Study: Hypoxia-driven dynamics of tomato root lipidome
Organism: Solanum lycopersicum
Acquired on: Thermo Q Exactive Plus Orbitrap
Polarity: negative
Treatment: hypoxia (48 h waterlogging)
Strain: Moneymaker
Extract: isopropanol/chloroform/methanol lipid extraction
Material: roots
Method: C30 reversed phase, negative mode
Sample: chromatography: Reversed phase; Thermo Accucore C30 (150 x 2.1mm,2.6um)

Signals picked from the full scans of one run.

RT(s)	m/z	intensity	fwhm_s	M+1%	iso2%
56	304.8439	6.4e5	8	-	-
56	112.9801	6.4e5	14	-	-
56	178.8970	6.0e5	9	-	-
56	260.8628	5.5e5	8	-	-
56	452.9231	4.9e5	11	-	-
56	376.7907	4.7e5	6	-	-
56	448.8511	4.5e5	6	-	-
56	134.8638	4.5e5	8	-	-
56	170.8919	4.3e5	8	-	-
56	416.8001	3.9e5	9	-	-
56	382.8605	3.5e5	6	-	-
56	400.9094	2.5e5	8	-	-
56	238.8802	2.4e5	6	-	-
56	230.0305	2.4e5	9	-	-
56	262.8592	2.2e5	6	-	-
56	332.8271	2.2e5	11	-	-
56	520.9102	1.7e5	6	-	-
56	158.9102	1.7e5	16	-	-
56	137.0345	1.4e5	11	-	-
56	253.0929	1.3e5	21	-	-
56	112.9957	1.0e5	11	-	-
58	338.8783	6.5e5	8	-	-
58	332.9223	5.8e5	11	-	-
58	298.8470	5.6e5	6	-	-
58	196.9464	5.5e5	11	-	-
58	234.0700	5.4e5	12	-	-
58	386.8197	5.3e5	6	-	-
58	458.8805	4.9e5	6	-	-
58	276.8475	4.3e5	6	-	-
58	320.8290	4.2e5	8	-	-
58	406.8662	4.2e5	6	-	-
58	281.0769	3.9e5	12	-	-
58	328.8499	3.4e5	8	-	-
58	256.9128	3.3e5	6	-	-
58	419.0638	2.5e5	9	-	-
58	358.1297	1.8e5	12	-	-
58	328.9041	1.7e5	12	-	-
58	333.1002	1.5e5	8	-	-
59	447.0955	6.5e5	5	-	-
59	312.1244	6.3e5	14	-	-
59	332.9923	6.2e5	14	-	-
59	227.0923	6.0e5	8	-	-
59	248.9089	5.6e5	9	-	-
59	188.9246	5.5e5	8	-	-
59	306.8792	5.2e5	6	-	-
59	127.0365	4.9e5	12	-	-
59	456.8082	4.7e5	6	-	-
59	213.0765	4.6e5	14	-	-
59	118.9406	4.5e5	6	-	-
59	305.0325	4.4e5	8	-	-
59	181.9757	4.4e5	12	-	-
59	175.0968	4.3e5	13	-	-
59	269.1067	4.2e5	9	-	-
59	181.0500	4.2e5	13	-	-
59	147.0652	4.1e5	16	-	-
59	201.0763	3.9e5	12	-	-
59	475.1264	3.8e5	6	-	-
59	103.0386	3.6e5	17	-	-
59	215.0922	3.5e5	13	-	-
59	167.0341	3.4e5	8	-	-
59	259.0635	3.4e5	6	-	-
59	240.8872	3.4e5	6	-	-
59	337.1510	3.2e5	13	-	-
59	224.0927	3.0e5	9	-	-
59	115.0023	2.9e5	22	-	-
59	202.9030	2.9e5	8	-	-
59	193.0500	2.8e5	8	-	-
59	231.0873	2.8e5	14	-	-
59	305.0689	2.8e5	13	-	-
59	234.9306	2.7e5	8	-	-
59	423.0911	2.7e5	12	-	-
59	203.0920	2.7e5	13	-	-
59	189.0762	2.5e5	11	-	-
59	277.0375	2.3e5	14	-	-
59	161.0810	2.3e5	8	-	-
59	352.8331	2.2e5	6	-	-
59	229.1080	2.2e5	14	-	-
59	165.9460	2.0e5	8	-	-
59	154.0136	1.9e5	13	-	-
59	161.0446	1.7e5	11	-	-
59	115.0388	1.6e5	30	-	-
59	446.0989	1.5e5	9	-	-
59	355.1763	1.2e5	17	-	-
61	199.0970	6.3e5	11	-	-
61	261.9144	6.1e5	18	-	-
61	285.1346	6.0e5	9	-	-
61	341.1973	5.3e5	9	-	-
61	155.8646	5.2e5	5	-	-
61	117.0544	5.0e5	9	-	-
61	132.8990	4.8e5	21	-	-
61	102.0546	4.7e5	6	-	-
61	238.0721	4.7e5	11	-	-
61	163.0392	4.7e5	8	-	-
61	225.1129	4.6e5	8	-	-
61	255.1239	4.6e5	9	-	-
61	213.1128	4.4e5	13	-	-
61	217.1078	4.1e5	8	-	-
61	115.0195	4.0e5	8	-	-
61	331.1224	3.9e5	8	-	-
61	243.1238	3.9e5	9	-	-
